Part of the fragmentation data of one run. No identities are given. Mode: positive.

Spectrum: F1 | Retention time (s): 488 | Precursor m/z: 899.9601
       m/e    int (%)
---------------------
  899.9600        100
  896.6119         11
  896.3633         11
  896.1127         12
  880.6141         13
  855.5944         14
  855.3460         21
  855.0972         30
  854.8429         22
  854.5934         20

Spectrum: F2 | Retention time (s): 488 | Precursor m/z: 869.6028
       m/e    int (%)
---------------------
  869.6039        100
  867.5903         28
  866.8492         24
  866.5981         39
  866.0999         27
  855.5887         28
  855.3452         84
  855.0919         71
  854.8438         56
  854.5914         55

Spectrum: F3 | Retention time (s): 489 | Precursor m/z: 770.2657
       m/e    int (%)
---------------------
  768.5316         34
  768.2814         60
  768.0300         95
  767.7791        100
  767.5283         65
  753.7698         12
  753.5184         21
  753.2686         20
  753.0179         15
  685.4379         14

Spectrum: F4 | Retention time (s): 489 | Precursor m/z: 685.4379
       m/e    int (%)
---------------------
  685.4374        100

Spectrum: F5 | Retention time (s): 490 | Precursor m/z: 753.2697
       m/e    int (%)
---------------------
  753.2690         91
  750.5068          4
  687.4424         13
  686.4416         48
  685.4379        100
  525.3500          4
  409.2652          3
   88.0817         17

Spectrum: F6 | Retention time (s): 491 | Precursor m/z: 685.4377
       m/e    int (%)
---------------------
  685.4371        100

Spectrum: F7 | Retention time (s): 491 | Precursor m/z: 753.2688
       m/e    int (%)
---------------------
  753.2680         57
  687.4446         10
  686.4403         55
  685.4366        100
   88.0812          8

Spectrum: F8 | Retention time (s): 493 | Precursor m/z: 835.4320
       m/e    int (%)
---------------------
  815.5674          3
  687.4465         12
  686.4395         48
  685.4377        100

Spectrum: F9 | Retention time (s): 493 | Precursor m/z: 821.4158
       m/e    int (%)
---------------------
  782.5441          3
  782.2878          3
  782.0347          3
  687.4427         11
  686.4402         54
  685.4369        100
  158.1318         11

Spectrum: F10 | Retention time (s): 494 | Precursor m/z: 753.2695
       m/e    int (%)
---------------------
  753.2684         29
  687.4461         12
  686.4402         54
  685.4380        100
   88.0820          8

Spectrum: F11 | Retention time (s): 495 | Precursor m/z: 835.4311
       m/e    int (%)
---------------------
  687.4431         11
  686.4418         52
  685.4378        100

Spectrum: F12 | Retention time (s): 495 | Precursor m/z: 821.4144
       m/e    int (%)
---------------------
  782.5374          4
  782.2853          4
  687.4418         13
  686.4412         54
  685.4374        100
  158.1322         12

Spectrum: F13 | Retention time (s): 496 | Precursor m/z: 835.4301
       m/e    int (%)
---------------------
  687.4437         11
  686.4404         51
  685.4364        100

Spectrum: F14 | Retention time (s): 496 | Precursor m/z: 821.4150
       m/e    int (%)
---------------------
  687.4429         11
  686.4391         53
  685.4365        100
  158.1321         11

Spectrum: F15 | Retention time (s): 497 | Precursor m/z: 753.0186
       m/e    int (%)
---------------------
  753.0154         12
  687.4437         10
  686.4405         48
  685.4365        100
   88.0814          9

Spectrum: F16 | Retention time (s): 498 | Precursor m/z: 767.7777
       m/e    int (%)
---------------------
  767.7772         55
  764.5240          4
  753.7678          7
  753.5181         12
  753.2676          8
  753.0150          8
  687.4442         12
  686.4396         47
  685.4361        100
  102.0990         21

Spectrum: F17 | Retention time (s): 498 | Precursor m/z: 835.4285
       m/e    int (%)
---------------------
  687.4431         10
  686.4380         54
  685.4354        100

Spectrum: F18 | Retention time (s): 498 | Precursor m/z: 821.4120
       m/e    int (%)
---------------------
  687.4435         11
  686.4382         54
  685.4353        100
  158.1313          8

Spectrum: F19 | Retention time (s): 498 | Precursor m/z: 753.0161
       m/e    int (%)
---------------------
  753.0147         10
  687.4417         12
  686.4386         49
  685.4352        100
   88.0814          7

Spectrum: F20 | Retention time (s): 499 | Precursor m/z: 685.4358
       m/e    int (%)
---------------------
  685.4357        100

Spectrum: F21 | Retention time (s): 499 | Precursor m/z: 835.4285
       m/e    int (%)
---------------------
  687.4414         12
  686.4395         51
  685.4355        100

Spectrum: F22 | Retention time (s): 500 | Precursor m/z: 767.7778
       m/e    int (%)
---------------------
  767.7771         38
  753.7667          4
  753.5181          5
  753.2661          6
  753.0131          4
  687.4425         13
  686.4384         47
  685.4370        100
  102.0990         22

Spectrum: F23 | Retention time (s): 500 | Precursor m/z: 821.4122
       m/e    int (%)
---------------------
  687.4429         12
  686.4393         53
  685.4358        100
  158.1323          4

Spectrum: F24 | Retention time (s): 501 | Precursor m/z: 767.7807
       m/e    int (%)
---------------------
  767.7795         41
  753.7673          4
  753.5195          6
  753.2632          5
  753.0180          4
  687.4456         12
  686.4403         48
  685.4377        100
  102.0992         22

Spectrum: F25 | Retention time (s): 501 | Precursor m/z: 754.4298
       m/e    int (%)
---------------------
  687.4431          9
  686.4412         36
  685.4375        100

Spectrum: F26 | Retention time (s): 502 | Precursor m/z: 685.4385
       m/e    int (%)
---------------------
  685.4382        100

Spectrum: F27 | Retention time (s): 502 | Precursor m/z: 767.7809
       m/e    int (%)
---------------------
  767.7797         55
  753.7689          7
  753.5209          9
  753.2690         10
  753.0193          8
  687.4454         13
  686.4411         43
  685.4376        100
  102.0993         20

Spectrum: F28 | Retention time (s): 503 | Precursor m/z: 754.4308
       m/e    int (%)
---------------------
  687.4444          9
  686.4409         35
  685.4371        100

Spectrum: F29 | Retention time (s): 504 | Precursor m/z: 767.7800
       m/e    int (%)
---------------------
  767.7795         63
  754.0242          5
  753.7735          6
  753.5223          9
  753.2688          9
  753.0139          5
  687.4448         12
  686.4399         46
  685.4374        100
  102.0991         23

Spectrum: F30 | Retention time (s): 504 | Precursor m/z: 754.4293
       m/e    int (%)
---------------------
  687.4437         10
  686.4409         37
  685.4376        100

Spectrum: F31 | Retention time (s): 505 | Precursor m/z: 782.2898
       m/e    int (%)
---------------------
  782.2896        100
  779.2875         70
  779.0344         91
  778.7853         80
  778.5347         33
  768.2797         41
  768.0317         69
  767.7791         67
  767.5280         44
  116.1162         51

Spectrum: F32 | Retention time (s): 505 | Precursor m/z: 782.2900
       m/e    int (%)
---------------------
  782.2890        100
  779.5374         30
  779.2838         49
  779.0353         68
  778.7859         57
  768.2783         32
  768.0311         59
  767.7778         55
  767.5256         36
  116.1168         46

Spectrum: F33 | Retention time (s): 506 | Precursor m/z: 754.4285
       m/e    int (%)
---------------------
  687.4423         10
  686.4401         37
  685.4366        100
   88.0813          4

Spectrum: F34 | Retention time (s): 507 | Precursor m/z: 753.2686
       m/e    int (%)
---------------------
  753.2671         55
  687.4459         12
  686.4396         51
  685.4367        100
   88.0817         19

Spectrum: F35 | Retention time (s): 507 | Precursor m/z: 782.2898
       m/e    int (%)
---------------------
  782.2898        100
  779.5396         29
  779.2872         56
  779.0361         81
  778.7853         57
  778.5357         26
  768.2820         42
  768.0300         65
  767.7788         62
  767.5263         44

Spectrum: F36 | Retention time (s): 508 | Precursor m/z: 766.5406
       m/e    int (%)
---------------------
  764.5269         16
  754.0233         13
  753.7692         20
  753.5140         24
  753.2708         46
  753.0195         25
  687.4482         10
  686.4401         42
  685.4377        100
  102.0992         30

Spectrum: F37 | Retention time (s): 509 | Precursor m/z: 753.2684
       m/e    int (%)
---------------------
  753.2677        100
  751.5102          4
  750.5230          3
  687.4454         11
  686.4392         47
  685.4352         94
  670.4604          5
  554.3702          4
  496.3302          4
   88.0814         13

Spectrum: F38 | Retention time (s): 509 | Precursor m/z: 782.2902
       m/e    int (%)
---------------------
  782.2885        100
  779.5342         30
  779.2861         52
  779.0370         62
  778.7865         55
  778.5348         28
  768.2796         34
  768.0275         56
  767.7779         58
  767.5278         31

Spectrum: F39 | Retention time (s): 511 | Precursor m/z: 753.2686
       m/e    int (%)
---------------------
  753.2665        100
  687.4441         10
  686.4408         37
  685.4369         76
  612.4144          4
  583.3965          5
  554.3660          6
  496.3286          4
  473.9739          5
   88.0817         13

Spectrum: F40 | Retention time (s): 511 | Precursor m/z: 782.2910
       m/e    int (%)
---------------------
  782.2916        100
  779.5380         26
  779.2880         48
  779.0378         71
  778.7875         57
  778.5290         26
  768.2826         43
  768.0290         56
  767.7786         70
  767.5267         31

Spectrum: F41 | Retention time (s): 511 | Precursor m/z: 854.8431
       m/e    int (%)
---------------------
  854.8408        100
  852.3380         14
  852.0787         28
  851.8329         24
  851.5777         19
  840.8314         11
  837.5757         14
  815.5640         10
  815.3089         14
  767.7811         11

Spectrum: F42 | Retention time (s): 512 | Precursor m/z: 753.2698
       m/e    int (%)
---------------------
  753.2657        100
  687.4386          7
  686.4416         31
  685.4368         55
  670.4540          6
  612.4151          4
  554.3666          4
  416.2644          4
  409.7602          4
   88.0818          9

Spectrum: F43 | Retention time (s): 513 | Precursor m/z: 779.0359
       m/e    int (%)
---------------------
  779.0380        100
  776.0370         16
  775.7753         17
  775.5199         10
  768.0288         24
  767.7776         36
  767.5267         38
  559.5183         10
  473.9738          8
  116.1163         11

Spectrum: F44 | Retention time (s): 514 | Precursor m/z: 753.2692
       m/e    int (%)
---------------------
  753.2682        100
  750.5140          6
  687.4446         11
  686.4435         29
  685.4350         65
  525.3537          4
  454.9610          5
  438.2815          5
  409.2632          5
   88.0816          9

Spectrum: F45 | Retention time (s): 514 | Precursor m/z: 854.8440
       m/e    int (%)
---------------------
  854.8446        100
  852.5857         10
  852.3349         21
  852.0816         29
  851.8322         18
  851.5811         17
  837.0693          9
  815.8122         10
  815.5535         13
  768.0310          9

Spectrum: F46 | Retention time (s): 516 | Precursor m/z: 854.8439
       m/e    int (%)
---------------------
  854.8445        100
  852.5865         17
  852.3436         16
  852.0872         27
  851.8313         24
  851.5792         20
  840.8270         15
  837.3210         12
  815.5680         14
  815.3102         14

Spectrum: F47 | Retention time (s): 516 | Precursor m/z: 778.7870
       m/e    int (%)
---------------------
  778.7859        100
  776.0231         10
  775.7776         17
  775.5272         16
  768.0264         12
  767.7799         24
  767.5317         29
  467.3037         10
  409.2596         10
  116.1162         13

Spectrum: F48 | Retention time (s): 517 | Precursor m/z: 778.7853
       m/e    int (%)
---------------------
  778.7864        100
  776.9153         11
  776.0286         11
  775.7794         16
  768.0344         15
  767.7743         24
  767.5306         25
  699.9767         10
  583.3878         11
  116.1176         12

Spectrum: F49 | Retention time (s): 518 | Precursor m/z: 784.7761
       m/e    int (%)
---------------------
  783.0415         36
  782.7886         59
  782.5413         95
  782.2892        100
  782.0384         51
  768.5299         21
  768.2795         35
  768.0316         44
  767.7799         52
  767.5292         35

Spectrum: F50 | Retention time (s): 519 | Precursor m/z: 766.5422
       m/e    int (%)
---------------------
  764.7682         48
  764.5200         78
  754.0249         53
  753.7693         54
  753.5186         98
  753.2666        100
  753.0202         58
  686.4421         39
  685.4403         80
  102.0983         49

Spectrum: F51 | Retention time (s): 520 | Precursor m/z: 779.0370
       m/e    int (%)
---------------------
  779.0367        100
  776.5327         11
  776.2835         12
  776.0289         18
  775.7786         14
  768.0287         30
  767.7794         40
  767.5261         40
  438.2852         10
  116.1168         12

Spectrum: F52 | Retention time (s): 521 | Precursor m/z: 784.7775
       m/e    int (%)
---------------------
  783.0439         31
  782.7931         57
  782.5413         93
  782.2908        100
  782.0393         56
  768.5348         17
  768.2835         29
  768.0300         42
  767.7798         42
  767.5294         24

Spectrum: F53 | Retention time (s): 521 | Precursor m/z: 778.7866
       m/e    int (%)
---------------------
  778.7855        100
  776.5303          9
  776.0322         14
  775.7811         11
  775.5178         12
  768.0330         18
  767.7828         24
  767.5306         21
  641.4320          7
  512.6731          8

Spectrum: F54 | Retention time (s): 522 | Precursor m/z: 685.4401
       m/e    int (%)
---------------------
  685.4397        100

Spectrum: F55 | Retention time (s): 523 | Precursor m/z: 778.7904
       m/e    int (%)
---------------------
  778.7858        100
  776.9263         11
  776.2708         11
  776.0262         21
  775.7792         13
  768.0287         17
  767.7792         35
  767.5299         30
  670.9659         10
  116.1170         10

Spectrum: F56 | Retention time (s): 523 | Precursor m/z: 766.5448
       m/e    int (%)
---------------------
  764.7701         56
  764.5233         63
  753.7764         74
  753.5229        100
  753.2752         72
  753.0163         45
  686.4418         41
  685.4390         99
  435.2811         33
  102.0986         63

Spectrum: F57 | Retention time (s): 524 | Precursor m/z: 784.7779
       m/e    int (%)
---------------------
  783.0443         32
  782.7929         70
  782.5435        100
  782.2921         96
  782.0393         68
  768.5314         18
  768.2830         29
  768.0321         45
  767.7805         55
  767.5297         32

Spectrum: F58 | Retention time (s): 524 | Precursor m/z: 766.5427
       m/e    int (%)
---------------------
  765.0248         45
  764.7797         74
  764.5240         76
  754.0241         44
  753.7729         65
  753.5205         75
  753.2689        100
  685.4373         92
  438.2824         68
  102.0991         66

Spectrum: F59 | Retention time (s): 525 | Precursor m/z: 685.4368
       m/e    int (%)
---------------------
  685.4366        100

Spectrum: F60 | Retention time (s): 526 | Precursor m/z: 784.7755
       m/e    int (%)
---------------------
  783.0427         34
  782.7909         54
  782.5400         87
  782.2894        100
  782.0396         57
  768.5266         21
  768.2816         28
  768.0319         40
  767.7795         44
  767.5280         27

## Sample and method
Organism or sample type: Paenibacillus
MS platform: impact HD
Time: 48 h
Medium: Nutrient Broth
Material: bacterial culture extract
Study: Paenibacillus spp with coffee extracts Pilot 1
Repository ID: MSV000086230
